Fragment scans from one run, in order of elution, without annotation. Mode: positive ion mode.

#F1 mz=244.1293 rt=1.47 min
LOW [0-4%] at m/z 84.0448; 155.0807; 171.0436.
MID [4-15%] at m/z 130.0502; 185.0928; 227.1017.
HIGH [15-50%] at m/z 147.0767.
TOP [50-100%] at m/z 70.0654; 244.1274.

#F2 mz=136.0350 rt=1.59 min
LOW [0-4%] at m/z 95.0085.
MID [4-15%] at m/z 60.9868; 78.9972; 80.9929; 97.0077; 104.0088.
HIGH [15-50%] at m/z 99.0032; 113.0191; 136.0351.
TOP [50-100%] at m/z 122.0194.

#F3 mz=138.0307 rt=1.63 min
LOW [0-4%] at m/z 60.9034; 60.9868; 99.0034; 113.0192; 129.0399; 133.0251.
MID [4-15%] at m/z 120.0383; 122.0193; 136.0346.
HIGH [15-50%] at m/z 115.0149.
TOP [50-100%] at m/z 124.0152.

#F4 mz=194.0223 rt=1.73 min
MID [4-15%] at m/z 157.8878.
HIGH [15-50%] at m/z 58.0656; 107.0493.
TOP [50-100%] at m/z 135.0442; 194.0223.

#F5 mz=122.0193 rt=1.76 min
LOW [0-4%] at m/z 60.9868; 80.9928.
MID [4-15%] at m/z 78.9972; 99.0034; 104.0086.
HIGH [15-50%] at m/z 97.0078.
TOP [50-100%] at m/z 122.0194.

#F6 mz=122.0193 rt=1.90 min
LOW [0-4%] at m/z 104.0087; 120.0238.
MID [4-15%] at m/z 60.9868; 78.9972; 80.9927; 99.0034.
HIGH [15-50%] at m/z 97.0078.
TOP [50-100%] at m/z 122.0194.

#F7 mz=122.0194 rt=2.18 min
LOW [0-4%] at m/z 62.9826.
MID [4-15%] at m/z 60.9869; 78.9972; 80.9928; 99.0034; 104.0088.
HIGH [15-50%] at m/z 97.0079.
TOP [50-100%] at m/z 122.0195.

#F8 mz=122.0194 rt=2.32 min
LOW [0-4%] at m/z 80.9928.
MID [4-15%] at m/z 60.9868; 78.9972; 99.0034; 104.0086.
HIGH [15-50%] at m/z 97.0078.
TOP [50-100%] at m/z 122.0195.

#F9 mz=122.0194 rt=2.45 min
LOW [0-4%] at m/z 60.9868; 62.9827; 80.9927; 120.0239.
MID [4-15%] at m/z 78.9972; 99.0034; 104.0086.
HIGH [15-50%] at m/z 97.0078.
TOP [50-100%] at m/z 122.0195.

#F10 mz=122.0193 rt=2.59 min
LOW [0-4%] at m/z 62.9825; 80.9927.
MID [4-15%] at m/z 60.9868; 78.9971; 99.0034; 104.0087.
HIGH [15-50%] at m/z 97.0078.
TOP [50-100%] at m/z 122.0194.

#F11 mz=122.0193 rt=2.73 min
LOW [0-4%] at m/z 80.9927.
MID [4-15%] at m/z 60.9868; 78.9972; 99.0034; 104.0086.
HIGH [15-50%] at m/z 97.0078.
TOP [50-100%] at m/z 122.0194.

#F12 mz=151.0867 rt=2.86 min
LOW [0-4%] at m/z 74.9439; 110.0094; 113.8817; 118.0351.
MID [4-15%] at m/z 68.9824; 82.0140; 86.9929; 100.0244; 105.0037; 127.0506.
HIGH [15-50%] at m/z 128.0193.
TOP [50-100%] at m/z 151.0869.

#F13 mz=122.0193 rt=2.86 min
LOW [0-4%] at m/z 51.0534; 120.0237.
MID [4-15%] at m/z 60.9868; 78.9973; 80.9927; 97.0078; 99.0035; 104.0088.
TOP [50-100%] at m/z 122.0194.

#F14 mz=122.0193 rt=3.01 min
LOW [0-4%] at m/z 60.9869.
MID [4-15%] at m/z 78.9972; 80.9927; 99.0035; 104.0087.
HIGH [15-50%] at m/z 97.0078.
TOP [50-100%] at m/z 122.0194.

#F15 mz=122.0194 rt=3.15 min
MID [4-15%] at m/z 60.9869; 78.9972; 80.9927; 99.0035; 104.0086.
HIGH [15-50%] at m/z 97.0078.
TOP [50-100%] at m/z 122.0195.

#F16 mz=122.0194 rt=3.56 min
LOW [0-4%] at m/z 80.9928; 120.0238.
MID [4-15%] at m/z 60.9868; 78.9972; 99.0034; 104.0086.
HIGH [15-50%] at m/z 97.0078.
TOP [50-100%] at m/z 122.0194.

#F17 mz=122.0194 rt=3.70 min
LOW [0-4%] at m/z 60.9868; 79.0181; 80.9927; 120.0238.
MID [4-15%] at m/z 78.9972; 99.0034; 104.0086.
HIGH [15-50%] at m/z 97.0078.
TOP [50-100%] at m/z 122.0195.

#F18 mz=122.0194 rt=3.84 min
LOW [0-4%] at m/z 72.9887; 82.0886.
MID [4-15%] at m/z 60.9869; 78.9972; 80.9929; 97.0079; 99.0034; 104.0088.
TOP [50-100%] at m/z 122.0195.

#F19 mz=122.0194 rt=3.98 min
LOW [0-4%] at m/z 60.9868; 80.9928.
MID [4-15%] at m/z 78.9972; 99.0035; 104.0084.
HIGH [15-50%] at m/z 97.0078.
TOP [50-100%] at m/z 122.0194.

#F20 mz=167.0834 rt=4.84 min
LOW [0-4%] at m/z 132.0527.
MID [4-15%] at m/z 104.0577; 120.0811.
TOP [50-100%] at m/z 121.0844.

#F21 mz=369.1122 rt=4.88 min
LOW [0-4%] at m/z 178.0544.
MID [4-15%] at m/z 176.0386; 204.0342; 240.0540; 275.9350.
HIGH [15-50%] at m/z 56.9653; 222.0439.
TOP [50-100%] at m/z 369.1132.

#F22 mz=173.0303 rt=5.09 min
LOW [0-4%] at m/z 86.0725.
MID [4-15%] at m/z 80.9931; 104.0088.
HIGH [15-50%] at m/z 99.0032; 132.0036.
TOP [50-100%] at m/z 122.0195; 150.0143.

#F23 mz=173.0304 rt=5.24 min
LOW [0-4%] at m/z 117.0693.
MID [4-15%] at m/z 60.9869; 80.9931; 104.0092; 143.1040.
HIGH [15-50%] at m/z 99.0034; 132.0039.
TOP [50-100%] at m/z 122.0193; 150.0144.

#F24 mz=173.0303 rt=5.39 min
LOW [0-4%] at m/z 100.1123; 149.9797.
MID [4-15%] at m/z 80.9930; 97.0078; 104.0089; 126.9983.
HIGH [15-50%] at m/z 99.0034; 132.0038.
TOP [50-100%] at m/z 122.0195; 150.0144.

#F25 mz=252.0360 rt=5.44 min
LOW [0-4%] at m/z 115.0658; 167.0199; 176.0301; 252.0369.
MID [4-15%] at m/z 158.0193.
HIGH [15-50%] at m/z 185.0301; 211.0086.
TOP [50-100%] at m/z 229.0203.

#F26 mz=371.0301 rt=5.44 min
LOW [0-4%] at m/z 89.0446; 129.8405; 249.1358.
MID [4-15%] at m/z 56.9652; 161.0021; 173.8169; 197.0233; 204.9928; 241.0128; 256.0392; 299.0458; 309.0291.
HIGH [15-50%] at m/z 223.0031.
TOP [50-100%] at m/z 179.0128; 371.0310.

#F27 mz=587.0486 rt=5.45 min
LOW [0-4%] at m/z 62.0473; 69.9480; 352.0881; 376.3458; 467.2530.
MID [4-15%] at m/z 62.9821; 232.9918.
HIGH [15-50%] at m/z 167.0198.
TOP [50-100%] at m/z 211.0094; 399.0294; 587.0488.

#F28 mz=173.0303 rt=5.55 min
LOW [0-4%] at m/z 53.0015.
MID [4-15%] at m/z 60.9868; 80.9926; 103.8665.
HIGH [15-50%] at m/z 99.0037; 104.0087; 132.0042.
TOP [50-100%] at m/z 122.0194; 150.0143.

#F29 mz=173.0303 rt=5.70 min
LOW [0-4%] at m/z 126.9984; 149.9798; 173.0304.
MID [4-15%] at m/z 80.9927; 97.0077; 104.0087.
HIGH [15-50%] at m/z 99.0034; 132.0037.
TOP [50-100%] at m/z 122.0195; 150.0144.

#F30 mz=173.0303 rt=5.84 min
LOW [0-4%] at m/z 78.9972; 126.9983; 148.9772.
MID [4-15%] at m/z 80.9930; 97.0077; 104.0087.
HIGH [15-50%] at m/z 99.0036; 132.0038.
TOP [50-100%] at m/z 122.0195; 150.0144.

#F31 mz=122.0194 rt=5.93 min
LOW [0-4%] at m/z 53.9347.
MID [4-15%] at m/z 60.9868; 70.0128; 78.9972; 80.9927; 88.0234; 97.0077; 99.0035.
HIGH [15-50%] at m/z 56.9652; 79.0181.
TOP [50-100%] at m/z 122.0194.

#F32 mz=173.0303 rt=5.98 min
MID [4-15%] at m/z 80.9928; 97.0077; 104.0089; 126.9984; 173.0305.
HIGH [15-50%] at m/z 99.0035; 132.0038.
TOP [50-100%] at m/z 122.0194; 150.0144.

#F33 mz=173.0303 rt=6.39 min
LOW [0-4%] at m/z 100.1121; 126.9984; 173.0303.
MID [4-15%] at m/z 80.9927; 97.0078; 104.0087.
HIGH [15-50%] at m/z 99.0035; 132.0036.
TOP [50-100%] at m/z 122.0195; 150.0145.

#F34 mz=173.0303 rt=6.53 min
LOW [0-4%] at m/z 126.9985; 149.9800.
MID [4-15%] at m/z 80.9929; 97.0079; 104.0086.
HIGH [15-50%] at m/z 99.0034; 132.0038.
TOP [50-100%] at m/z 122.0195; 150.0144.

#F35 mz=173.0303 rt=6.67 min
LOW [0-4%] at m/z 149.9798; 173.0311.
MID [4-15%] at m/z 80.9930; 97.0077; 104.0087; 126.9985.
HIGH [15-50%] at m/z 99.0036; 132.0038.
TOP [50-100%] at m/z 122.0195; 150.0145.

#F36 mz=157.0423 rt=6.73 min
LOW [0-4%] at m/z 56.9653; 91.0544; 92.0580; 117.9227.
HIGH [15-50%] at m/z 119.0687.
TOP [50-100%] at m/z 120.0766; 157.0426.

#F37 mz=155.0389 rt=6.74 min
LOW [0-4%] at m/z 90.9479.
MID [4-15%] at m/z 72.9373; 92.0578; 113.9639.
HIGH [15-50%] at m/z 119.0688.
TOP [50-100%] at m/z 120.0766.

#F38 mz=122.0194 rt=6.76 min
LOW [0-4%] at m/z 61.0080; 80.9927; 92.9706; 104.0091.
MID [4-15%] at m/z 60.9868; 70.0128; 78.9971; 88.0233; 99.0033.
HIGH [15-50%] at m/z 56.9652; 79.0180; 97.0079.
TOP [50-100%] at m/z 122.0195.

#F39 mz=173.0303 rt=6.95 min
LOW [0-4%] at m/z 126.9984; 173.0305.
MID [4-15%] at m/z 70.0654; 80.9928; 97.0080; 104.0088.
HIGH [15-50%] at m/z 99.0035; 132.0038.
TOP [50-100%] at m/z 122.0195; 150.0145.

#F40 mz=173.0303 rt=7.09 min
LOW [0-4%] at m/z 78.9971.
MID [4-15%] at m/z 80.9928; 97.0078; 104.0089; 126.9985.
HIGH [15-50%] at m/z 99.0035; 132.0038.
TOP [50-100%] at m/z 122.0195; 150.0145.

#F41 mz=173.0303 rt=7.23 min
LOW [0-4%] at m/z 78.9971; 126.9984.
MID [4-15%] at m/z 80.9930; 97.0080; 104.0087.
HIGH [15-50%] at m/z 99.0035; 132.0040.
TOP [50-100%] at m/z 122.0195; 150.0145.

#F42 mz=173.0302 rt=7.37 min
LOW [0-4%] at m/z 78.9971; 126.9983; 148.9773.
MID [4-15%] at m/z 80.9931; 97.0079; 104.0086.
HIGH [15-50%] at m/z 99.0035; 132.0037.
TOP [50-100%] at m/z 122.0195; 150.0144.

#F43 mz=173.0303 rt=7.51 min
LOW [0-4%] at m/z 62.9828; 101.9799; 107.0427; 108.9872.
MID [4-15%] at m/z 80.9929.
HIGH [15-50%] at m/z 99.0035; 104.0089; 132.0039.
TOP [50-100%] at m/z 122.0194; 150.0144.

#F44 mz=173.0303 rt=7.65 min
LOW [0-4%] at m/z 78.9971; 126.9986; 149.9800; 173.0302.
MID [4-15%] at m/z 80.9928; 97.0078; 104.0087.
HIGH [15-50%] at m/z 99.0035; 132.0038.
TOP [50-100%] at m/z 122.0195; 150.0144.

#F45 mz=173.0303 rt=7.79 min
LOW [0-4%] at m/z 78.9972; 108.9879; 126.9984; 149.9407; 173.0310.
MID [4-15%] at m/z 80.9925; 97.0078; 104.0086.
HIGH [15-50%] at m/z 99.0034; 132.0038.
TOP [50-100%] at m/z 122.0195; 150.0144.

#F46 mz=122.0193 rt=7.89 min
LOW [0-4%] at m/z 58.9609; 60.9869; 61.0077; 80.9930; 104.0090; 120.0240.
MID [4-15%] at m/z 70.0128; 78.9973; 88.0234.
HIGH [15-50%] at m/z 56.9652; 79.0181; 97.0078; 99.0035.
TOP [50-100%] at m/z 122.0195.

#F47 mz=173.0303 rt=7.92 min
LOW [0-4%] at m/z 173.0302.
MID [4-15%] at m/z 80.9925; 97.0078; 104.0089; 126.9983.
HIGH [15-50%] at m/z 99.0035; 132.0037.
TOP [50-100%] at m/z 122.0195; 150.0145.

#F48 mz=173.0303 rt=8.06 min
LOW [0-4%] at m/z 78.9972; 80.9929; 126.9983; 173.0305.
MID [4-15%] at m/z 97.0078; 104.0087.
HIGH [15-50%] at m/z 99.0035; 132.0038.
TOP [50-100%] at m/z 122.0195; 150.0144.

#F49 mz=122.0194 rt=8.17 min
LOW [0-4%] at m/z 58.9608; 60.9869; 61.0077; 80.9930; 104.0089; 120.0237.
MID [4-15%] at m/z 70.0128; 78.9972; 88.0234; 99.0035.
HIGH [15-50%] at m/z 56.9653; 79.0181; 97.0079.
TOP [50-100%] at m/z 122.0195.

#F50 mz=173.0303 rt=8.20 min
LOW [0-4%] at m/z 126.9984; 173.0305.
MID [4-15%] at m/z 80.9928; 97.0078; 104.0088.
HIGH [15-50%] at m/z 99.0035; 132.0038.
TOP [50-100%] at m/z 122.0195; 150.0145.

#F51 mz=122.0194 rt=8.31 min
LOW [0-4%] at m/z 58.9608; 60.9869; 61.0077; 80.9930; 84.9597; 104.0089.
MID [4-15%] at m/z 70.0127; 78.9973; 88.0234; 99.0035.
HIGH [15-50%] at m/z 56.9652; 79.0181; 97.0078.
TOP [50-100%] at m/z 122.0195.

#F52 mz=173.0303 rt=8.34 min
LOW [0-4%] at m/z 126.9985; 173.0303.
MID [4-15%] at m/z 80.9928; 97.0080; 104.0090.
HIGH [15-50%] at m/z 99.0035; 132.0038.
TOP [50-100%] at m/z 122.0195; 150.0145.

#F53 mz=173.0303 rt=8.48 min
LOW [0-4%] at m/z 126.9983; 149.9798; 173.0302.
MID [4-15%] at m/z 80.9929; 97.0079; 104.0087.
HIGH [15-50%] at m/z 99.0035; 132.0039.
TOP [50-100%] at m/z 122.0195; 150.0145.

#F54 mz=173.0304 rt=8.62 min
LOW [0-4%] at m/z 100.1123; 126.9984.
MID [4-15%] at m/z 80.9930; 97.0077; 104.0088.
HIGH [15-50%] at m/z 99.0035; 132.0037.
TOP [50-100%] at m/z 122.0195; 150.0145.

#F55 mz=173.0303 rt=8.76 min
LOW [0-4%] at m/z 78.9973; 108.9879; 126.9983; 173.0305.
MID [4-15%] at m/z 80.9927; 97.0079; 104.0088.
HIGH [15-50%] at m/z 99.0035; 132.0037.
TOP [50-100%] at m/z 122.0195; 150.0144.

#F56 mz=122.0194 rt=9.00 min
LOW [0-4%] at m/z 104.0087.
MID [4-15%] at m/z 60.9869; 70.0128; 78.9973; 80.9927; 88.0233; 99.0033.
HIGH [15-50%] at m/z 56.9652; 79.0180; 97.0075.
TOP [50-100%] at m/z 122.0194.

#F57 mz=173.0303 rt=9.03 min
LOW [0-4%] at m/z 78.9972; 100.1123; 126.9982.
MID [4-15%] at m/z 80.9928; 97.0078; 104.0089.
HIGH [15-50%] at m/z 99.0035; 132.0038.
TOP [50-100%] at m/z 122.0195; 150.0144.

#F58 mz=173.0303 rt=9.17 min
LOW [0-4%] at m/z 126.9984; 173.0305.
MID [4-15%] at m/z 80.9928; 97.0080; 104.0087.
HIGH [15-50%] at m/z 99.0035; 132.0038.
TOP [50-100%] at m/z 122.0195; 150.0145.

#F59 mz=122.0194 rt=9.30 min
LOW [0-4%] at m/z 60.9868; 61.0077; 80.9930; 104.0088.
MID [4-15%] at m/z 70.0127; 78.9973; 88.0234; 99.0035.
HIGH [15-50%] at m/z 56.9653; 79.0181; 97.0079.
TOP [50-100%] at m/z 122.0195.

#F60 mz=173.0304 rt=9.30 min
LOW [0-4%] at m/z 78.9973; 126.9984; 173.0304.
MID [4-15%] at m/z 80.9929; 97.0081; 104.0088.
HIGH [15-50%] at m/z 99.0036; 132.0039.
TOP [50-100%] at m/z 122.0196; 150.0145.

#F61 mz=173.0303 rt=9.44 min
LOW [0-4%] at m/z 100.1122; 126.9984; 173.0304.
MID [4-15%] at m/z 80.9927; 97.0079; 104.0087.
HIGH [15-50%] at m/z 99.0035; 132.0038.
TOP [50-100%] at m/z 122.0195; 150.0145.

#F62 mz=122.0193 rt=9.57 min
LOW [0-4%] at m/z 58.9609; 60.9869; 61.0078; 74.9759; 80.9930; 120.0239.
MID [4-15%] at m/z 70.0128; 78.9972; 88.0234; 104.0089.
HIGH [15-50%] at m/z 56.9652; 79.0181; 97.0079; 99.0035.
TOP [50-100%] at m/z 122.0195.

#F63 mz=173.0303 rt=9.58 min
LOW [0-4%] at m/z 78.9972; 100.1122; 126.9985; 173.0299.
MID [4-15%] at m/z 80.9927; 97.0079; 104.0088.
HIGH [15-50%] at m/z 99.0035; 132.0037.
TOP [50-100%] at m/z 122.0195; 150.0144.

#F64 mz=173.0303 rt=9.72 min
LOW [0-4%] at m/z 100.1121; 126.9982; 173.0303.
MID [4-15%] at m/z 80.9928; 97.0078; 104.0086.
HIGH [15-50%] at m/z 99.0035; 132.0036.
TOP [50-100%] at m/z 122.0195; 150.0144.

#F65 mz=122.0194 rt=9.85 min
LOW [0-4%] at m/z 60.9869; 61.0078; 80.9932; 84.9597.
MID [4-15%] at m/z 78.9973; 99.0035; 104.0089.
HIGH [15-50%] at m/z 56.9652; 70.0127; 79.0181; 88.0234; 97.0079.
TOP [50-100%] at m/z 122.0195.

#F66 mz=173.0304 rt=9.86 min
LOW [0-4%] at m/z 78.9973; 100.1123; 108.9880; 126.9983; 173.0302.
MID [4-15%] at m/z 80.9926; 97.0079; 104.0090.
HIGH [15-50%] at m/z 99.0035; 132.0038.
TOP [50-100%] at m/z 122.0195; 150.0145.

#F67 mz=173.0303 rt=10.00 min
LOW [0-4%] at m/z 78.9971; 126.9982.
MID [4-15%] at m/z 80.9927; 97.0078; 104.0087.
HIGH [15-50%] at m/z 99.0035; 132.0038.
TOP [50-100%] at m/z 122.0195; 150.0144.

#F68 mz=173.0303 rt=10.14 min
LOW [0-4%] at m/z 126.9985; 173.0306.
MID [4-15%] at m/z 80.9929; 97.0078; 104.0086.
HIGH [15-50%] at m/z 99.0035; 132.0038.
TOP [50-100%] at m/z 122.0195; 150.0144.

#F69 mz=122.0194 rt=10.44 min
LOW [0-4%] at m/z 60.9868; 61.0074; 80.9930; 84.9599; 104.0089; 120.0236.
MID [4-15%] at m/z 70.0128; 78.9972.
HIGH [15-50%] at m/z 56.9653; 79.0180; 88.0233; 97.0079; 99.0035.
TOP [50-100%] at m/z 122.0195.

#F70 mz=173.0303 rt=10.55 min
LOW [0-4%] at m/z 78.9973; 126.9983; 173.0308.
MID [4-15%] at m/z 80.9926; 97.0079; 104.0087.
HIGH [15-50%] at m/z 99.0035; 132.0038.
TOP [50-100%] at m/z 122.0195; 150.0145.

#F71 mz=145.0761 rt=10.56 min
MID [4-15%] at m/z 60.9869; 78.9972; 80.9928; 97.0078; 99.0034; 104.0088; 145.0762.
TOP [50-100%] at m/z 122.0195.

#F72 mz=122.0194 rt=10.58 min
LOW [0-4%] at m/z 58.9610; 60.9869; 61.0076; 80.9931; 104.0090.
MID [4-15%] at m/z 70.0127; 78.9971; 88.0233; 99.0034.
HIGH [15-50%] at m/z 56.9652; 79.0181; 97.0078.
TOP [50-100%] at m/z 122.0195.

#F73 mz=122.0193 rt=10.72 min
LOW [0-4%] at m/z 60.9869; 61.0076; 80.9930; 104.0089; 120.0234.
MID [4-15%] at m/z 70.0127; 78.9973; 99.0036.
HIGH [15-50%] at m/z 56.9653; 79.0181; 88.0234; 97.0078.
TOP [50-100%] at m/z 122.0195.

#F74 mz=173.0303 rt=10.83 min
LOW [0-4%] at m/z 78.9972; 108.9875; 126.9983; 173.0308.
MID [4-15%] at m/z 80.9929; 97.0078; 104.0085.
HIGH [15-50%] at m/z 99.0035; 132.0037.
TOP [50-100%] at m/z 122.0195; 150.0144.

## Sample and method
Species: Camellia sinensis
Acquired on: Thermo Q-Exactive Focus
Study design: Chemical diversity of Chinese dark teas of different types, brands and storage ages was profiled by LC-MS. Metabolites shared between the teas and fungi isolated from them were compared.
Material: dark tea leaves
Project: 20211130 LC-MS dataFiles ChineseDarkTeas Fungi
